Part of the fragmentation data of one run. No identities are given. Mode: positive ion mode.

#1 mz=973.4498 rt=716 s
#Product m/z	relative abundance
973.441	0.38
969.663	0.06
954.265	0.06
927.449	0.09
907.460	0.07
905.452	0.19
839.493	0.11
839.482	0.07
838.478	0.43
838.398	0.07
837.475	1.00
702.861	0.08
624.267	0.06
583.237	0.11
581.237	0.17
270.987	0.08
232.946	0.08
226.955	0.08

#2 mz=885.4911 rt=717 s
#Product m/z	relative abundance
882.565	0.22
881.806	0.08
881.576	0.08
881.513	0.09
813.456	0.07
751.523	0.12
750.525	0.54
749.516	1.00
607.253	0.08
605.264	0.08
589.484	0.07
522.599	0.07
495.287	0.09
474.459	0.09
430.911	0.10
305.175	0.07
226.947	0.08
107.082	0.08

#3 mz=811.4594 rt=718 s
#Product m/z	relative abundance
811.463	1.00
809.731	0.10
809.527	0.15
808.692	0.09
749.521	0.31
642.915	0.08
590.483	0.14
589.483	0.52
583.252	0.10
555.218	0.12
353.265	0.24
351.254	0.14
345.023	0.08
335.219	0.11
313.275	0.09
311.254	0.14
273.158	0.08
249.003	0.11

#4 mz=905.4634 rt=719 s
#Product m/z	relative abundance
905.466	0.71
903.122	0.10
902.603	0.06
841.502	0.05
840.486	0.16
839.488	0.31
838.481	0.50
837.476	1.00
770.861	0.04
584.259	0.08
583.247	0.17
582.243	0.11
581.234	0.16
550.494	0.03
362.916	0.06
301.207	0.05
287.142	0.04
226.953	0.06

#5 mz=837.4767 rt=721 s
#Product m/z	relative abundance
837.477	1.00
835.701	0.01
835.465	0.01
702.864	0.01
585.256	0.02
584.257	0.04
583.252	0.13
582.238	0.04
581.237	0.12
566.895	0.02
481.300	0.01
430.914	0.02
362.920	0.01
329.030	0.02
301.212	0.02
270.985	0.02
226.948	0.02
158.962	0.01

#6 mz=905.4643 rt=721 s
#Product m/z	relative abundance
905.465	0.58
903.121	0.08
902.616	0.13
873.582	0.06
841.503	0.05
840.488	0.07
839.491	0.36
838.480	0.53
837.477	1.00
584.254	0.06
583.246	0.16
582.238	0.09
581.238	0.14
566.887	0.05
430.912	0.05
345.031	0.07
226.950	0.16
124.093	0.05

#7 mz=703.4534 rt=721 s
#Product m/z	relative abundance
703.456	1.00
701.395	0.08
699.545	0.10
698.066	0.08
645.718	0.08
642.183	0.07
620.405	0.09
517.354	0.08
496.304	0.08
494.572	0.13
463.244	0.07
449.164	0.07
430.913	0.34
423.278	0.08
259.107	0.07
226.952	0.25
158.963	0.12
151.034	0.07

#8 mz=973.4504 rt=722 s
#Product m/z	relative abundance
973.452	0.74
970.745	0.10
929.451	0.08
928.448	0.10
927.445	0.20
906.463	0.12
905.469	0.20
840.495	0.15
839.486	0.35
838.481	0.62
837.475	1.00
585.264	0.08
583.257	0.12
581.228	0.18
494.568	0.21
430.918	0.14
362.926	0.13
226.952	0.19

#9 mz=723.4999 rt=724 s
#Product m/z	relative abundance
723.499	1.00
721.818	0.11
721.717	0.09
721.474	0.20
699.459	0.08
686.431	0.13
685.429	0.22
652.424	0.08
604.407	0.10
509.407	0.08
495.296	0.20
470.268	0.09
469.265	0.15
441.314	0.08
430.952	0.08
229.098	0.07
201.079	0.08
174.959	0.08

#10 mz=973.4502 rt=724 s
#Product m/z	relative abundance
973.448	0.33
969.784	0.10
927.453	0.17
907.454	0.13
906.471	0.10
905.467	0.10
841.479	0.14
840.491	0.12
839.486	0.45
838.480	0.44
837.475	1.00
727.313	0.11
583.245	0.22
494.564	0.54
430.916	0.20
362.925	0.13
345.020	0.11
226.949	0.29

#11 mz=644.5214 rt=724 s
#Product m/z	relative abundance
644.522	1.00
642.473	0.11
642.427	0.16
641.562	0.08
638.273	0.12
623.720	0.08
621.461	0.14
619.745	0.09
618.720	0.10
613.927	0.09
544.355	0.08
460.299	0.09
430.899	0.08
376.276	0.08
332.233	0.08
308.257	0.08
213.171	0.10
158.957	0.08

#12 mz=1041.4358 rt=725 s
#Product m/z	relative abundance
1041.441	0.42
1019.126	0.08
973.472	0.09
973.426	0.09
909.435	0.08
905.457	0.12
841.495	0.13
840.487	0.27
839.484	0.22
838.476	0.20
837.472	1.00
583.251	0.09
566.878	0.07
518.685	0.09
495.364	0.07
494.563	0.08
294.940	0.11
245.149	0.08

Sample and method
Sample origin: Cyanobacteria
MS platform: maXis
Preparation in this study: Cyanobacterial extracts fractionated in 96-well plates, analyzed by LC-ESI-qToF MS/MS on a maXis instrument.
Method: LC-ESI-qToF MS/MS, maXis
Study: Cyanobacteria
